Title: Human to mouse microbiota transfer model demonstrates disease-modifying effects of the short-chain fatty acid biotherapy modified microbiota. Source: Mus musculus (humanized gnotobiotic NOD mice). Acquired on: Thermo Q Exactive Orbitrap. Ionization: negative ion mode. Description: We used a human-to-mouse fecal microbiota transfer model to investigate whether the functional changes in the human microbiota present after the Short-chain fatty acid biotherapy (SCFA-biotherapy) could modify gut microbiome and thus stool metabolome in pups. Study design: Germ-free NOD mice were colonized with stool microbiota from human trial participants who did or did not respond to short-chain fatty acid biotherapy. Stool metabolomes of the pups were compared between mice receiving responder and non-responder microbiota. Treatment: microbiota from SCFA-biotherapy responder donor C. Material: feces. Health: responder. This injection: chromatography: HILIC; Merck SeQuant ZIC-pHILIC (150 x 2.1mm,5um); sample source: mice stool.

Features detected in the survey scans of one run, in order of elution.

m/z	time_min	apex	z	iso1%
218.0304	15.19	3.6e5	-	-
340.1113	15.21	8.8e5	-	-
198.0406	15.21	4.3e5	-	-
313.1516	15.21	3.7e5	-	-
178.0720	15.21	3.1e5	-	-
474.1462	15.21	3.1e5	-	-
528.1944	15.21	2.8e5	-	-
171.0062	15.22	1.0e6	-	-
239.0668	15.22	6.4e5	-	-
334.0756	15.22	3.5e5	-	-
286.0786	15.22	3.4e5	-	-
253.1192	15.24	2.8e6	1	13
299.1360	15.24	2.8e6	1	15
171.0298	15.24	2.7e6	-	-
374.1687	15.24	1.2e6	1	17
213.0404	15.24	5.2e5	-	-
338.0875	15.24	4.1e5	-	-
190.0508	15.24	4.0e5	-	-
451.1667	15.24	3.4e5	-	-
275.0342	15.24	3.2e5	-	-
356.0834	15.24	2.7e5	-	-
417.1608	15.24	2.6e5	-	-
352.9966	15.24	2.5e5	-	-
159.0297	15.25	2.6e6	-	-
154.0120	15.25	1.6e6	-	-
202.0354	15.25	8.4e5	-	-
316.1150	15.25	6.7e5	-	-
306.0827	15.25	2.5e5	-	-
115.0035	15.27	9.6e5	-	-
229.0462	15.27	6.9e5	-	-
243.0984	15.27	4.4e5	-	-
114.0195	15.27	3.9e5	-	-
190.0720	15.27	2.8e5	-	-
189.0403	15.28	5.7e5	-	-
301.0786	15.28	3.8e5	-	-
187.9875	15.28	2.9e5	-	-
486.1832	15.28	2.5e5	-	-
289.1405	15.30	5.2e5	-	-
266.0770	15.30	3.7e5	-	-
90.9712	15.31	1.3e6	-	-
169.9860	15.31	6.1e5	-	-
329.1108	15.31	5.9e5	-	-
443.1441	15.31	5.6e5	-	-
282.0647	15.31	5.4e5	-	-
286.0927	15.31	3.5e5	-	-
187.0247	15.31	3.2e5	-	-
246.0439	15.33	2.6e6	1	20
115.0399	15.33	6.5e5	-	-
157.0141	15.33	5.1e5	-	-
458.1410	15.33	4.7e5	-	-
401.1202	15.33	4.2e5	-	-
284.0444	15.33	4.1e5	-	-
185.0566	15.33	4.0e5	-	-
275.0767	15.33	3.3e5	-	-
274.1403	15.33	2.8e5	-	-
253.0927	15.33	2.6e5	-	-
142.0508	15.34	1.7e6	1	8
387.1156	15.34	4.4e5	-	-
123.9924	15.34	3.8e5	-	-
174.0231	15.34	2.7e5	-	-
348.0006	15.36	1.4e6	-	-
126.0195	15.36	2.7e5	-	-
408.0962	15.36	2.6e5	-	-
265.0756	15.37	5.7e5	-	-
219.0162	15.37	3.5e5	-	-
323.0276	15.37	2.9e5	-	-
217.0827	15.39	1.8e6	1	12
203.0671	15.39	1.6e6	-	-
230.0303	15.39	1.3e6	1	10
137.0536	15.39	6.4e5	-	-
200.0676	15.39	5.9e5	-	-
173.4966	15.39	3.8e5	-	-
430.1532	15.39	3.5e5	-	-
307.1515	15.39	2.9e5	-	-
281.0334	15.39	2.8e5	-	-
224.0232	15.40	1.5e6	-	-
124.0150	15.40	5.7e5	-	-
349.0002	15.40	3.1e5	-	-
123.9896	15.42	6.1e5	-	-
486.5916	15.42	2.7e5	-	-
243.0508	15.43	1.5e6	-	-
405.0706	15.43	1.1e6	-	-
124.0227	15.43	7.6e5	-	-
259.0457	15.43	5.7e5	-	-
308.1615	15.43	3.1e5	-	-
389.0864	15.43	2.8e5	-	-
304.0704	15.45	1.7e6	1	10
204.0511	15.45	1.7e6	-	-
244.0457	15.45	1.5e6	1	12
163.9997	15.45	1.1e6	-	-
166.0144	15.45	8.3e5	-	-
146.0821	15.45	6.8e5	-	-
347.0032	15.45	5.5e5	-	-
402.1031	15.45	4.1e5	-	-
319.0969	15.45	3.6e5	1	35
339.0633	15.45	2.9e5	-	-
274.1045	15.46	1.2e6	-	-
271.0038	15.46	6.8e5	-	-
167.9970	15.46	4.2e5	-	-
203.1036	15.46	4.0e5	-	-
